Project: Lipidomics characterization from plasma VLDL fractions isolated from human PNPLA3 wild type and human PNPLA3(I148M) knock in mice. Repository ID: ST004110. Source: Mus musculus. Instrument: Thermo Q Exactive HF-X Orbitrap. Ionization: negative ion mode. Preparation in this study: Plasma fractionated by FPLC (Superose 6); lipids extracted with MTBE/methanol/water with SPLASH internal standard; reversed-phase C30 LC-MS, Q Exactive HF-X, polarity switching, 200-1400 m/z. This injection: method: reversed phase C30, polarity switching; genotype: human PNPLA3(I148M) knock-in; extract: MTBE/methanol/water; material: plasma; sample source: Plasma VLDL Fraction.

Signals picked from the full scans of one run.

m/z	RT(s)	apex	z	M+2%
249.9636	655	1.0e5	-	-
247.7946	655	9.8e4	-	-
845.5906	655	9.8e4	-	-
638.8134	655	8.2e4	-	-
652.4570	656	2.7e5	1	-
245.9891	656	7.9e4	-	-
317.0968	657	8.8e4	-	-
942.5489	658	8.9e4	-	-
210.8839	659	1.9e5	-	-
771.5682	660	1.0e5	-	-
818.5571	662	1.3e5	-	-
248.8306	662	8.6e4	-	-
231.0485	665	8.9e4	-	-
263.9854	666	1.7e5	-	-
224.9869	666	1.2e5	-	-
249.9638	669	1.2e5	-	-
868.5342	670	1.7e5	-	-
907.5360	671	1.2e5	-	-
765.5781	672	9.7e4	-	-
869.5377	673	1.3e5	-	-
262.9897	673	9.9e4	-	-
848.5467	675	3.7e5	1	-
372.1273	675	7.9e4	-	-
836.5464	675	3.1e5	1	-
736.4944	675	1.1e5	-	-
534.9319	675	1.0e5	-	-
245.9890	675	9.2e4	-	-
786.5104	676	1.5e5	1	-
267.0681	677	1.3e5	-	-
658.8203	677	8.7e4	-	-
248.9412	678	2.8e5	-	-
249.0094	678	1.5e5	-	-
290.1196	678	8.6e4	-	-
918.5499	680	1.4e5	1	-
778.5709	681	2.6e5	1	-
624.8592	684	1.2e5	-	-
311.1694	684	9.0e4	-	-
562.8749	684	2.8e5	-	-
350.8676	684	2.7e5	-	-
287.0986	684	8.9e4	-	-
993.4944	685	1.4e5	-	-
862.5627	685	1.3e5	1	-
876.5756	685	9.0e4	-	-
586.8383	685	8.8e4	-	-
585.9098	685	7.8e4	-	-
925.5082	686	2.7e5	1	-
793.6306	686	1.6e5	-	-
735.5833	686	8.1e4	-	-
249.0026	687	2.8e5	-	-
763.5629	687	2.5e5	-	-
210.8838	687	1.5e5	-	-
212.8817	687	1.5e5	-	-
299.9192	687	1.3e5	-	-
224.9831	687	1.3e5	-	-
540.9240	687	1.2e5	-	-
552.9430	687	1.1e5	-	-
424.8890	687	1.1e5	-	-
249.1183	687	1.0e5	-	-
369.8789	687	1.0e5	-	-
456.8981	687	8.9e4	-	-
376.0680	687	7.8e4	-	-
536.9296	688	1.9e5	-	-
844.9487	688	1.1e5	-	-
362.8762	688	7.9e4	-	-
456.9610	688	7.8e4	-	-
249.9640	689	1.5e5	-	-
607.4227	689	1.2e5	-	-
315.0819	689	8.3e4	-	-
358.0867	689	8.0e4	-	-
632.8835	689	7.9e4	-	-
764.5655	690	1.2e5	-	-
428.1018	690	8.8e4	-	-
480.9607	691	8.1e4	-	-
770.9609	691	7.8e4	-	-
552.8775	692	2.1e5	-	-
357.0645	692	1.4e5	-	-
500.9069	692	1.0e5	-	-
455.4115	692	8.8e4	-	-
606.8495	692	2.9e5	-	-
584.9067	692	2.7e5	-	-
249.9636	692	1.5e5	-	-
620.8648	693	3.5e5	-	-
618.8683	693	2.6e5	-	-
396.8917	693	1.4e5	-	-
243.0603	693	1.3e5	-	-
472.9363	693	1.2e5	-	-
573.8917	693	9.9e4	-	-
556.8720	693	9.3e4	-	-
231.0483	693	9.3e4	-	-
230.0415	693	9.0e4	-	-
600.9196	693	8.8e4	-	-
794.6335	693	8.0e4	-	-
574.8850	694	2.1e5	-	-
894.5497	694	2.1e5	-	-
550.9454	694	1.4e5	-	-
386.1301	694	9.0e4	-	-
249.0507	695	3.8e5	-	-
608.8466	695	1.9e5	-	-
951.5239	695	1.5e5	1	-
208.0726	695	1.2e5	-	-
248.8310	695	9.2e4	-	-
344.0911	695	8.2e4	-	-
642.8075	696	1.1e5	-	-
640.8108	696	1.0e5	-	-
570.8912	697	3.2e5	-	-
414.1249	697	1.1e5	-	-
300.0817	697	8.8e4	-	-
762.5103	698	1.8e5	-	-
901.5085	698	1.3e5	-	-
576.8825	698	9.8e4	-	-
413.0908	699	8.7e4	-	-
249.0021	700	3.2e5	-	-
812.5475	700	3.2e5	1	18
457.1672	700	9.2e4	-	-
514.9216	700	8.3e4	-	-
350.8675	702	3.0e5	-	-
257.9395	702	1.6e5	-	-
210.8839	703	1.5e5	-	-
212.8817	703	9.7e4	-	-
331.9732	704	1.1e5	-	-
248.9424	705	2.9e5	-	-
248.9446	706	2.7e5	-	-
877.5810	706	1.5e5	-	-
248.8275	706	1.0e5	-	-
250.9807	706	8.8e4	-	-
747.5687	706	8.6e4	-	-
249.1170	707	9.7e4	-	-
838.5621	708	2.1e5	1	-
262.9896	709	9.4e4	-	-
514.8942	709	8.3e4	-	-
736.4939	709	7.8e4	-	-
248.8298	709	9.2e4	-	-
249.9638	710	1.5e5	-	-
738.5091	711	1.4e5	1	-
299.9193	711	1.2e5	-	-
446.9066	712	1.1e5	-	-
226.9656	712	1.0e5	-	-
242.9437	713	2.6e5	-	-
280.0900	713	1.0e5	-	-
658.8198	713	8.2e4	-	-
236.9299	715	9.7e4	-	-
369.8785	716	8.9e4	-	-
350.8677	718	3.2e5	-	-
562.8747	718	3.1e5	-	-
210.8838	718	1.8e5	-	-
212.8816	718	1.6e5	-	-
250.1608	718	9.3e4	-	-
346.8845	718	8.2e4	-	-
314.9094	719	1.8e5	-	-
248.8274	719	9.3e4	-	-
325.1847	719	7.9e4	-	-
249.9640	720	1.4e5	-	-
652.8291	720	1.3e5	-	-
770.5148	720	1.1e5	-	-
812.6286	720	8.0e4	-	-
719.5881	721	3.3e5	-	-
536.9294	721	1.6e5	-	-
311.1692	721	8.7e4	-	-
248.9449	722	2.8e5	-	-
582.9095	722	1.1e5	-	-
300.0815	722	1.0e5	-	-
634.8816	722	9.6e4	-	-
315.0819	722	8.2e4	-	-
231.0485	722	7.9e4	-	-
538.9269	723	1.6e5	-	-
386.1299	723	1.1e5	-	-
540.9242	723	9.7e4	-	-
249.0410	723	2.9e5	-	-
760.5592	723	2.0e5	-	-
483.4430	724	9.4e4	-	-
687.5433	725	3.4e5	1	-
466.9450	725	3.4e5	-	-
248.9538	725	3.0e5	-	-
987.5407	725	1.7e5	-	-
474.9078	725	1.5e5	-	-
462.8891	725	1.1e5	-	-
301.5260	725	8.7e4	-	-
933.5743	726	2.3e5	1	-
980.5205	726	2.0e5	1	-
841.5373	726	1.5e5	-	-
964.5421	726	1.4e5	-	-
426.9316	726	7.8e4	-	-
212.8975	727	2.3e5	-	-
816.5608	727	2.1e5	1	-
701.5852	727	1.8e5	-	-
434.9812	727	1.5e5	-	-
1001.5609	727	1.2e5	-	-
455.4113	727	1.1e5	-	-
212.8910	728	3.7e5	-	-
242.1765	728	1.2e5	-	-
840.5337	729	3.3e5	-	-
508.8943	729	2.7e5	-	-
470.9135	729	2.0e5	-	-
564.8959	729	1.6e5	-	-
791.5453	729	1.6e5	-	-
600.8541	729	1.3e5	-	-
560.8767	729	9.6e4	-	-
488.9491	729	9.4e4	-	-
397.3692	729	9.4e4	-	-
472.9363	729	3.2e5	-	-
753.5434	729	2.9e5	1	-
503.9073	729	1.5e5	-	-
842.5338	730	1.2e5	-	-
453.4320	730	1.1e5	-	-
436.9781	730	8.5e4	-	-
986.5374	731	3.6e5	-	-
750.5316	731	1.4e5	-	-
867.5521	731	1.1e5	-	-
312.9115	731	1.0e5	-	-
467.4479	731	1.0e5	-	-
555.4990	731	9.0e4	-	-
460.8921	732	2.6e5	-	-
249.0019	732	2.3e5	-	-
885.5505	732	1.8e5	-	-
224.9862	732	1.2e5	-	-
852.9654	732	1.1e5	-	-
244.1068	732	9.3e4	-	-
524.9076	732	8.8e4	-	-
521.9169	733	1.3e5	-	-
555.8776	733	1.1e5	-	-
598.8574	733	1.0e5	-	-
219.1445	733	8.5e4	-	-
250.9805	733	8.3e4	-	-
492.8563	734	3.2e5	-	-
944.5655	734	3.2e5	1	-
456.8979	734	3.1e5	-	-
588.8356	734	2.8e5	-	-
584.8413	734	2.3e5	-	-
532.9319	734	2.0e5	-	-
534.8674	734	1.9e5	-	-
519.9197	734	1.7e5	-	-
722.6185	734	1.4e5	-	-
1054.5259	734	1.0e5	-	-
411.3848	734	9.4e4	-	-
257.1256	734	8.0e4	-	-
1012.5520	734	8.0e4	-	-
239.9030	734	7.9e4	-	-
522.9102	735	2.8e5	-	-
486.9523	735	2.7e5	-	-
548.8833	735	2.5e5	-	-
490.8591	735	2.4e5	-	-
472.9108	735	2.2e5	-	-
480.9610	735	2.2e5	-	-
494.8532	735	2.1e5	-	-
504.8760	735	2.1e5	-	-
528.8144	735	1.5e5	-	-
539.8652	735	1.3e5	-	-
422.9368	735	1.1e5	-	-
249.2139	735	1.1e5	-	-
544.8278	735	1.1e5	-	-
371.1690	735	1.0e5	-	-
582.8446	735	9.5e4	-	-
239.0596	735	8.7e4	-	-
1025.2553	736	1.9e5	1	77
488.8624	736	1.1e5	-	-
223.0285	736	1.0e5	-	-
438.9497	736	7.8e4	-	-
373.0508	736	1.1e5	-	-
286.0567	736	9.4e4	-	-
310.9313	736	9.2e4	-	-
353.1087	736	9.0e4	-	-
544.8523	736	8.9e4	-	-
328.9042	737	2.0e5	-	-
301.1150	737	1.8e5	-	-
370.1350	737	1.2e5	-	-
311.0980	737	1.1e5	-	-
301.0405	737	1.1e5	-	-
304.1267	737	9.7e4	-	-
273.1207	737	9.3e4	-	-
375.1646	737	8.8e4	-	-
316.0775	737	8.6e4	-	-
427.1564	738	4.0e5	-	-
272.0507	738	3.0e5	-	-
367.1354	738	2.7e5	-	-
327.0927	738	2.4e5	-	-
384.1144	738	2.0e5	-	-
292.0904	738	1.9e5	-	-
355.1243	738	1.7e5	-	-
415.1573	738	1.6e5	-	-
781.6337	738	1.6e5	-	-
344.1189	738	1.4e5	-	-
481.3330	738	1.4e5	-	-
411.1620	738	1.3e5	-	-
469.1301	738	1.3e5	-	-
412.1092	738	1.2e5	-	-
385.0983	738	1.2e5	-	-
365.1351	738	1.1e5	-	-
429.1728	738	1.1e5	-	-
341.1081	739	3.3e5	-	-
386.1300	739	3.2e5	-	-
429.1361	739	3.2e5	-	-
471.1467	739	3.0e5	-	-
428.1019	739	2.8e5	-	-
735.5831	739	2.8e5	1	57
769.5735	739	2.7e5	1	-
264.9346	739	2.4e5	-	-
301.0769	739	2.3e5	-	-
356.1446	739	2.3e5	-	-
699.6195	739	2.1e5	1	-
263.9855	739	2.0e5	-	-
473.2834	739	1.9e5	1	-
356.1197	739	1.8e5	-	-
385.1348	739	1.7e5	-	-
399.1501	739	1.6e5	-	-
762.6027	739	1.5e5	-	-
425.1414	739	1.5e5	-	-
811.5837	739	1.5e5	-	-
371.0820	739	1.5e5	-	-
441.1365	739	1.5e5	-	-
453.1361	739	1.4e5	-	-
393.1149	739	1.3e5	-	-
469.1675	739	1.3e5	-	-
316.9483	739	1.2e5	-	-
226.9655	739	1.2e5	-	-
439.1565	739	1.2e5	-	-
237.0758	739	1.1e5	-	-
715.6140	739	1.1e5	-	-
551.8836	739	1.1e5	-	-
401.1287	739	1.0e5	-	-
812.6295	739	1.0e5	-	-
345.1036	739	1.0e5	-	-
524.8202	739	9.8e4	-	-
313.1135	739	9.3e4	-	-
428.1406	739	9.2e4	-	-
387.1142	739	8.9e4	-	-
389.1798	739	8.7e4	-	-
397.1464	739	8.5e4	-	-
401.1418	739	8.2e4	-	-
426.1252	739	8.0e4	-	-
562.9433	739	7.8e4	-	-
251.0916	740	3.9e5	-	-
556.8713	740	3.3e5	-	-
400.1091	740	3.3e5	-	-
300.0818	740	3.0e5	-	-
808.5365	740	2.7e5	1	-
204.9702	740	2.5e5	-	-
485.1623	740	2.3e5	-	-
342.0536	740	2.2e5	-	-
375.1525	740	1.9e5	-	-
314.1089	740	1.8e5	-	-
421.1097	740	1.6e5	-	-
210.8839	740	1.5e5	-	-
278.1109	740	1.4e5	-	-
398.1301	740	1.3e5	-	-
795.5891	740	1.2e5	-	-
542.8310	740	1.2e5	-	-
763.6060	740	1.2e5	-	-
212.8816	740	1.2e5	-	-
253.0890	740	1.1e5	-	-
328.0768	740	8.5e4	-	-
330.8994	740	8.0e4	-	-
257.9394	741	2.6e5	-	-
238.0081	741	2.3e5	-	-
496.8506	741	1.4e5	-	-
384.9489	741	1.1e5	-	-
622.7964	741	8.8e4	-	-
739.5422	742	3.7e5	-	-
413.0910	742	3.0e5	-	-
570.8255	742	1.3e5	-	-
876.5281	742	1.0e5	-	-
501.9100	742	9.6e4	-	-
514.9218	743	3.5e5	-	-
458.9558	743	2.3e5	-	-
572.8225	743	2.0e5	-	-
508.8694	743	2.0e5	-	-
590.8330	743	1.9e5	-	-
530.9348	743	1.8e5	-	-
236.1055	743	1.5e5	-	-
538.8385	743	1.2e5	-	-
558.8686	743	1.1e5	-	-
407.1694	743	9.1e4	-	-
586.8383	743	3.4e5	1	-
506.8720	743	2.6e5	3	-
510.8660	743	1.5e5	-	-
540.8340	743	1.4e5	-	-
526.8169	743	1.4e5	-	-
454.9010	743	1.3e5	-	-
576.8166	743	1.0e5	-	-
358.0853	743	9.7e4	-	-
436.9520	743	8.5e4	-	-
468.9166	743	7.8e4	-	-
500.9066	744	3.5e5	-	-
248.9971	744	2.7e5	-	-
542.8559	744	2.4e5	-	-
566.8927	744	1.8e5	-	-
568.8914	744	1.8e5	-	-
732.4994	744	1.3e5	-	-
471.9428	744	1.2e5	-	-
537.8678	744	1.1e5	-	-
498.9709	744	1.1e5	-	-
458.8950	745	3.3e5	-	-
574.8200	745	1.6e5	-	-
507.9010	745	1.3e5	-	-
248.8290	745	9.6e4	-	-
262.9895	745	9.1e4	-	-
239.0671	745	8.1e4	-	-
248.9492	746	2.0e5	-	-
830.4975	746	1.8e5	1	-
299.9193	746	1.2e5	-	-
602.8529	746	1.1e5	-	-
